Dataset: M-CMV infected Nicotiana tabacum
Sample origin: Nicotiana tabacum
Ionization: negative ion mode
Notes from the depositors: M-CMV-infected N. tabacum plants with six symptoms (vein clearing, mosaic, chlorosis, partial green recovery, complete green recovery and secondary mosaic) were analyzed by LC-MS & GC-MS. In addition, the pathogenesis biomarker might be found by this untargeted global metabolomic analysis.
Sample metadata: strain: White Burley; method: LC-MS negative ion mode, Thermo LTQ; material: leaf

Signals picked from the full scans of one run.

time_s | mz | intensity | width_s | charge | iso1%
124 | 504.2 | 1.5e3 | 3 | 1 | 30
124 | 407.2 | 8.7e2 | 3 | - | -
124 | 317.9 | 8.6e2 | 8 | - | -
124 | 292.2 | 5.2e2 | 4 | - | -
124 | 382.2 | 2.3e3 | 2 | - | -
124 | 247.1 | 1.0e3 | 3 | - | -
124 | 216.2 | 5.4e2 | 3 | - | -
124 | 454.1 | 5.1e2 | 4 | - | -
125 | 449.3 | 2.2e3 | 2 | 1 | 44
125 | 353.1 | 1.4e3 | 3 | - | -
125 | 224.1 | 8.2e2 | 4 | - | -
125 | 379.3 | 6.7e2 | 4 | - | -
125 | 156.1 | 5.7e2 | 9 | - | -
125 | 294.1 | 4.4e3 | 3 | 1 | 24
125 | 411.1 | 1.4e3 | 2 | - | -
125 | 499.3 | 5.4e2 | 7 | - | -
125 | 464.2 | 5.1e2 | 3 | - | -
126 | 257.0 | 1.5e3 | 3 | - | -
126 | 366.1 | 6.6e2 | 3 | - | -
126 | 506.4 | 6.6e2 | 3 | - | -
126 | 234.1 | 6.1e2 | 5 | - | -
127 | 289.2 | 2.3e3 | 2 | - | -
127 | 387.3 | 1.2e3 | 2 | - | -
127 | 337.1 | 8.8e2 | 3 | - | -
127 | 287.1 | 8.7e2 | 6 | - | -
127 | 344.3 | 5.8e2 | 5 | - | -
127 | 182.1 | 3.3e3 | 3 | - | -
127 | 592.2 | 3.2e3 | 2 | 1 | 31
128 | 178.1 | 8.8e2 | 3 | - | -
128 | 595.3 | 1.1e3 | 2 | 1 | 47
128 | 86.3 | 7.8e2 | 4 | - | -
129 | 401.2 | 1.1e3 | 3 | 1 | 35
129 | 319.8 | 7.3e2 | 6 | - | -
129 | 188.2 | 4.6e3 | 2 | - | -
129 | 231.2 | 3.4e3 | 2 | - | -
129 | 529.3 | 2.8e3 | 2 | - | -
129 | 349.3 | 1.9e3 | 2 | 1 | 20
129 | 272.2 | 1.6e3 | 2 | - | -
129 | 395.3 | 9.2e2 | 2 | - | -
129 | 288.2 | 8.8e2 | 4 | - | -
129 | 290.1 | 8.3e2 | 2 | - | -
129 | 313.1 | 7.7e2 | 5 | - | -
129 | 509.2 | 7.1e2 | 2 | - | -
129 | 291.1 | 6.8e2 | 4 | - | -
129 | 372.4 | 6.8e2 | 4 | - | -
129 | 514.4 | 6.4e2 | 3 | - | -
129 | 356.2 | 6.1e2 | 2 | - | -
129 | 304.3 | 5.6e2 | 5 | - | -
130 | 455.3 | 4.4e3 | 2 | 1 | 48
130 | 191.1 | 3.3e3 | 2 | - | -
130 | 331.1 | 1.9e3 | 2 | 1 | 27
130 | 212.1 | 1.5e3 | 3 | - | -
130 | 244.1 | 1.4e3 | 2 | - | -
130 | 246.1 | 1.3e3 | 3 | - | -
130 | 293.1 | 1.0e3 | 3 | - | -
130 | 447.4 | 8.8e2 | 3 | - | -
130 | 485.4 | 7.8e2 | 2 | - | -
130 | 355.2 | 6.8e2 | 3 | - | -
130 | 323.2 | 6.4e2 | 5 | - | -
130 | 489.2 | 6.1e2 | 2 | - | -
130 | 515.3 | 5.5e2 | 2 | - | -
130 | 516.6 | 5.1e2 | 3 | - | -
130 | 647.6 | 4.9e3 | 2 | - | -
130 | 201.2 | 4.2e3 | 3 | - | -
130 | 414.5 | 3.1e3 | 2 | - | -
130 | 292.1 | 2.9e3 | 3 | - | -
130 | 202.3 | 2.0e3 | 2 | - | -
130 | 230.2 | 1.8e3 | 4 | - | -
130 | 302.2 | 1.7e3 | 3 | - | -
130 | 859.4 | 1.6e3 | 2 | 1 | 82
130 | 446.1 | 1.5e3 | 2 | - | -
130 | 222.1 | 1.3e3 | 4 | - | -
130 | 266.0 | 1.3e3 | 3 | - | -
130 | 621.4 | 1.2e3 | 3 | - | -
130 | 620.4 | 1.1e3 | 2 | - | -
130 | 271.2 | 9.3e2 | 8 | - | -
130 | 276.2 | 8.8e2 | 2 | - | -
130 | 273.2 | 8.7e2 | 3 | - | -
130 | 472.2 | 8.1e2 | 3 | - | -
130 | 294.2 | 7.5e2 | 4 | - | -
130 | 347.3 | 7.4e2 | 2 | - | -
130 | 310.2 | 6.9e2 | 4 | - | -
130 | 240.1 | 6.3e2 | 3 | - | -
130 | 322.1 | 6.0e2 | 4 | - | -
131 | 258.2 | 4.3e3 | 2 | - | -
131 | 438.2 | 3.5e3 | 2 | - | -
131 | 663.5 | 2.1e3 | 2 | - | -
131 | 248.1 | 1.7e3 | 4 | - | -
131 | 308.0 | 1.6e3 | 3 | - | -
131 | 303.0 | 1.1e3 | 3 | - | -
131 | 321.2 | 1.0e3 | 3 | - | -
131 | 451.1 | 9.1e2 | 6 | - | -
131 | 381.3 | 9.0e2 | 4 | - | -
131 | 646.5 | 7.5e2 | 4 | - | -
131 | 452.2 | 7.2e2 | 6 | - | -
131 | 267.1 | 7.2e2 | 7 | - | -
131 | 856.5 | 7.0e2 | 3 | - | -
131 | 262.2 | 7.0e2 | 4 | - | -
131 | 263.1 | 6.4e2 | 6 | - | -
131 | 306.3 | 5.7e2 | 4 | - | -
131 | 645.6 | 5.2e2 | 2 | - | -
131 | 295.2 | 3.8e3 | 3 | 1 | 25
131 | 396.1 | 2.2e3 | 2 | 1 | 29
131 | 412.1 | 1.9e3 | 2 | 1 | 36
131 | 220.1 | 1.3e3 | 3 | - | -
131 | 324.2 | 8.7e2 | 3 | - | -
131 | 643.5 | 7.9e2 | 4 | - | -
131 | 437.3 | 6.5e2 | 5 | - | -
131 | 453.3 | 6.5e2 | 2 | - | -
131 | 340.3 | 6.1e2 | 4 | - | -
131 | 320.9 | 5.5e2 | 5 | - | -
131 | 642.3 | 5.1e2 | 2 | - | -
132 | 251.1 | 1.6e3 | 2 | - | -
132 | 286.3 | 6.4e2 | 3 | - | -
132 | 382.1 | 5.4e2 | 3 | - | -
132 | 386.3 | 1.7e3 | 2 | - | -
132 | 288.3 | 8.8e2 | 3 | - | -
132 | 335.2 | 6.7e2 | 3 | - | -
133 | 289.0 | 3.8e3 | 2 | 1 | 23
133 | 245.2 | 2.9e3 | 3 | - | -
133 | 383.3 | 2.0e3 | 3 | 1 | 26
133 | 423.1 | 1.5e3 | 3 | 1 | 36
133 | 457.3 | 8.3e2 | 5 | - | -
133 | 377.1 | 6.6e2 | 3 | - | -
133 | 486.4 | 5.2e2 | 5 | - | -
134 | 456.2 | 1.0e3 | 3 | - | -
134 | 339.2 | 6.8e2 | 3 | - | -
134 | 178.3 | 1.2e3 | 20 | - | -
134 | 411.2 | 1.1e3 | 4 | - | -
134 | 403.2 | 5.1e2 | 4 | - | -
135 | 365.3 | 1.0e3 | 2 | - | -
135 | 288.9 | 2.7e3 | 2 | - | -
135 | 389.2 | 1.1e3 | 6 | - | -
135 | 160.2 | 7.8e2 | 8 | - | -
136 | 268.0 | 7.6e2 | 3 | - | -
136 | 307.2 | 3.2e3 | 3 | - | -
136 | 417.4 | 1.4e3 | 4 | - | -
136 | 461.3 | 1.1e3 | 3 | - | -
136 | 361.2 | 9.0e2 | 7 | - | -
136 | 416.5 | 6.3e2 | 5 | - | -
137 | 363.2 | 2.0e3 | 3 | - | -
137 | 429.3 | 7.2e2 | 4 | - | -
137 | 252.1 | 6.4e2 | 5 | - | -
137 | 270.2 | 6.2e2 | 4 | - | -
137 | 390.2 | 1.5e3 | 2 | - | -
137 | 431.2 | 1.2e3 | 3 | 1 | 34
137 | 414.1 | 1.2e3 | 2 | - | -
137 | 415.1 | 1.0e3 | 2 | - | -
137 | 277.2 | 7.9e2 | 4 | - | -
137 | 404.2 | 5.6e2 | 6 | - | -
137 | 408.3 | 5.1e2 | 5 | - | -
137 | 406.3 | 5.0e2 | 6 | - | -
138 | 337.1 | 4.2e3 | 2 | 1 | 22
138 | 336.3 | 2.2e3 | 3 | - | -
138 | 218.0 | 1.5e3 | 3 | - | -
138 | 317.4 | 1.1e3 | 13 | - | -
138 | 592.0 | 1.1e3 | 4 | 1 | 49
138 | 298.1 | 1.0e3 | 2 | - | -
138 | 407.1 | 1.0e3 | 6 | - | -
138 | 388.3 | 8.7e2 | 3 | - | -
138 | 190.2 | 8.1e2 | 42 | - | -
138 | 398.6 | 6.4e2 | 4 | - | -
138 | 421.1 | 5.9e2 | 4 | - | -
138 | 385.1 | 2.4e3 | 2 | - | -
138 | 321.2 | 1.2e3 | 2 | - | -
138 | 196.0 | 1.1e3 | 3 | - | -
138 | 386.3 | 1.0e3 | 3 | - | -
139 | 455.3 | 1.9e3 | 2 | 1 | 40
139 | 536.3 | 8.1e2 | 5 | 1 | 44
139 | 448.2 | 7.5e2 | 3 | - | -
139 | 314.3 | 6.3e2 | 3 | - | -
139 | 215.2 | 2.9e3 | 3 | 1 | 22
139 | 393.2 | 1.2e3 | 3 | 1 | 37
139 | 343.1 | 8.3e2 | 4 | - | -
139 | 592.2 | 6.9e2 | 3 | - | -
140 | 585.4 | 8.0e2 | 4 | - | -
140 | 506.5 | 5.7e2 | 4 | - | -
140 | 268.1 | 2.1e3 | 2 | - | -
140 | 289.2 | 1.8e3 | 2 | - | -
140 | 361.2 | 9.8e2 | 3 | - | -
140 | 513.2 | 8.1e2 | 8 | - | -
140 | 785.3 | 7.0e2 | 2 | 1 | 32
140 | 306.3 | 6.8e2 | 4 | - | -
140 | 142.3 | 6.2e2 | 5 | - | -
141 | 417.3 | 1.7e3 | 2 | 1 | 34
141 | 265.1 | 1.2e3 | 3 | - | -
141 | 388.7 | 5.4e2 | 4 | - | -
141 | 349.2 | 1.5e3 | 3 | - | -
141 | 222.3 | 1.2e3 | 4 | - | -
141 | 354.1 | 9.4e2 | 4 | - | -
141 | 192.2 | 8.8e2 | 6 | - | -
141 | 529.3 | 6.7e2 | 5 | - | -
141 | 605.2 | 6.5e2 | 2 | - | -
141 | 376.3 | 5.8e2 | 5 | - | -
141 | 503.1 | 5.3e2 | 6 | - | -
142 | 358.3 | 5.6e2 | 5 | - | -
142 | 526.0 | 1.5e3 | 2 | 1 | 40
142 | 458.4 | 1.2e3 | 3 | - | -
142 | 366.2 | 1.1e3 | 3 | - | -
142 | 359.2 | 8.1e2 | 9 | - | -
